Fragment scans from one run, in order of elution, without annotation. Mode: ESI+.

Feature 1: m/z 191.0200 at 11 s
168.0080(100), 185.9276(34), 149.9978(23), 186.9355(11), 154.9421(10), 172.9528(10), 105.9628(10), 148.9769(7), 166.9825(7), 56.0156(5)

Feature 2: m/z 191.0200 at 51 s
168.0083(100), 185.9275(35), 149.9979(30), 105.9629(11), 186.9348(8), 166.9825(7), 149.0128(5), 60.0309(5)

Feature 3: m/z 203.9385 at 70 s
203.9386(100), 185.9273(54), 84.9599(11), 197.9163(8), 121.9658(7), 77.9037(6), 95.9995(6), 61.9277(6)

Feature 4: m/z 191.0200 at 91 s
168.0084(100), 185.9277(14), 149.9978(12), 105.9633(11), 178.0032(8), 169.0392(7), 70.0532(6)

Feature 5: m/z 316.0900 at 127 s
293.0742(100), 275.0629(13), 316.0909(12), 294.0746(11), 148.9773(8), 88.0759(6), 240.0390(6)

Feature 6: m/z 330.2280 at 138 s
171.0142(100), 239.1132(35), 153.0036(28), 155.0192(19), 307.2119(15), 223.1184(9), 221.1027(9), 129.0184(7), 172.0137(6), 137.0086(5)

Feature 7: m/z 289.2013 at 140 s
171.0141(100), 153.0035(29), 155.0191(21), 239.1131(14), 172.0138(6), 137.0085(6), 221.1024(5), 223.1185(5)

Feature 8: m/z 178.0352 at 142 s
171.0141(100), 155.0192(35), 153.0035(18), 155.9749(6), 172.0138(6), 137.0085(5)

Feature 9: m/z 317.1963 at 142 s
185.0298(100), 317.1964(73), 171.0141(31), 167.0191(24), 169.0349(12), 153.0035(10), 155.0191(9), 186.0298(6), 183.0505(5), 221.1027(4)

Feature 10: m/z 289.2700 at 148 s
171.0141(100), 153.0035(30), 155.0192(21), 239.1131(14), 172.0137(7), 137.0085(7), 221.1025(4)

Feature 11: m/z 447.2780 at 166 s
229.0016(100), 213.0066(27), 281.1053(22), 247.0120(15), 197.0117(15), 297.1000(14), 214.9859(11), 230.0016(8), 210.9907(5)

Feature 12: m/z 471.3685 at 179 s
171.0141(100), 239.1131(24), 153.0035(23), 155.0193(12), 471.3689(8), 221.1026(6), 172.0139(5)

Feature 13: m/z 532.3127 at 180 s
254.9993(100), 268.9784(64), 339.0935(59), 270.9940(53), 423.1872(36), 425.2029(21), 509.2961(17), 341.1093(15), 255.9994(12), 257.0149(11), 355.0880(10), 252.9831(9), 340.0943(8), 424.1896(7)

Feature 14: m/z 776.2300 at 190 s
91.0575(100), 355.0707(89), 299.0618(86), 73.0471(69), 285.0100(58), 359.0288(48), 223.0639(34), 167.0556(27), 225.0431(26), 371.1028(22), 429.0884(17), 149.0450(16), 281.0519(15), 356.0703(12)

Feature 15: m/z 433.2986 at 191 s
229.0017(100), 214.9860(42), 213.0067(28), 433.2987(26), 197.0118(16), 247.0121(15), 281.1053(13), 267.0899(12), 232.9968(11), 198.9911(11), 230.9812(11), 283.0848(11), 230.0016(8), 297.1001(8)

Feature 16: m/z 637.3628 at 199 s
316.9459(100), 300.9499(61), 314.9654(51), 330.9607(41), 385.0445(29), 73.0471(27), 91.0574(26), 302.9651(24), 399.0596(22), 469.1384(19), 316.9821(18), 298.9350(15), 387.0604(14), 317.9460(13)

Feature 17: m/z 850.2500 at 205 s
91.0574(100), 355.0702(98), 299.0614(63), 73.0471(62), 285.0094(56), 359.0285(44), 167.0558(28), 225.0431(27), 223.0638(26), 371.1015(22), 429.0901(20), 356.0703(11), 149.0447(11), 281.0509(11)

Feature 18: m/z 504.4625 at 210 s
199.1694(100), 185.1538(54), 167.0557(32), 300.0618(29), 299.0616(29), 255.2319(27), 91.0574(22), 149.0450(18), 301.0589(17), 73.0470(16), 168.0552(9), 239.0948(6), 345.9770(6), 200.1724(6)

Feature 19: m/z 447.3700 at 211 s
447.3650(100), 149.0239(17), 121.1013(17), 229.0023(15), 81.0700(11), 95.0855(10), 83.0858(10), 71.0858(9), 427.1772(8), 187.0663(8), 149.1324(8), 85.1013(8), 109.1015(8), 57.0704(8)

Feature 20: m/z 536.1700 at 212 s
299.0614(100), 167.0555(34), 149.0450(32), 73.0471(21), 281.0507(19), 300.0619(13), 344.9766(12), 91.0574(12), 415.0369(10), 359.0284(8), 239.0950(8), 223.0638(6), 225.0431(5), 221.0844(5)

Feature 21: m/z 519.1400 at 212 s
299.0615(100), 167.0556(49), 91.0574(30), 149.0450(27), 73.0471(23), 344.9768(17), 281.0510(16), 300.0620(13), 283.0303(9), 239.0953(9), 359.0281(7), 225.0431(7), 415.0363(7), 223.0640(5)

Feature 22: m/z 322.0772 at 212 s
299.0614(100), 300.0619(15), 283.0302(12), 281.0506(11)

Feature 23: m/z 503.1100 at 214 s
299.0615(100), 167.0556(66), 91.0575(38), 149.0450(38), 73.0471(28), 344.9764(23), 300.0620(17), 281.0511(13), 239.0950(13), 359.0285(10), 415.0375(9), 283.0295(8), 221.0853(5), 168.0556(5)

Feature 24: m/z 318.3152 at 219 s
318.3159(100), 123.0919(2), 81.0701(1), 70.0092(1), 301.6909(1), 57.0223(1)

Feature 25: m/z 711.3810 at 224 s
91.0574(100), 147.1201(69), 73.0471(39), 105.0732(38), 77.0419(23), 59.0316(17), 93.0368(17), 61.0108(16), 75.0264(16), 161.1357(10), 83.0857(10), 129.1095(8), 119.0887(8), 79.0211(8)

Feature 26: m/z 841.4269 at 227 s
91.0575(100), 147.1201(59), 73.0471(44), 105.0731(34), 93.0366(27), 61.0109(23), 77.0422(22), 75.0263(22), 79.0213(15), 59.0315(11), 83.0857(7), 87.0623(7)

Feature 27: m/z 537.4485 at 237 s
537.4496(100), 282.2785(20), 299.0620(6), 281.2948(5), 299.3054(3), 300.0638(2), 111.1277(2), 357.2734(1), 205.0407(1), 347.2467(1), 107.9001(1)

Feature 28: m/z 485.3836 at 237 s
485.3818(100), 185.0295(76), 167.0196(34), 171.0138(24), 153.0032(16), 169.0342(10), 388.0458(5), 439.4382(5), 349.9513(4), 409.6883(4)

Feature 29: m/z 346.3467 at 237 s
346.3478(100), 288.1031(2), 223.8114(2), 120.8479(2), 96.9144(2), 75.9725(2), 310.3530(2), 69.9904(2), 76.0658(2)

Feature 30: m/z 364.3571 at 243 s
364.3549(100), 69.0450(2), 336.3626(1), 95.0852(1), 81.0698(1), 304.9568(1), 168.1367(1), 171.9783(1), 57.0701(1)

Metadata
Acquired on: Q Exactive
Run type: blank
Dataset: ABX 3D Mouse Plates 22-28
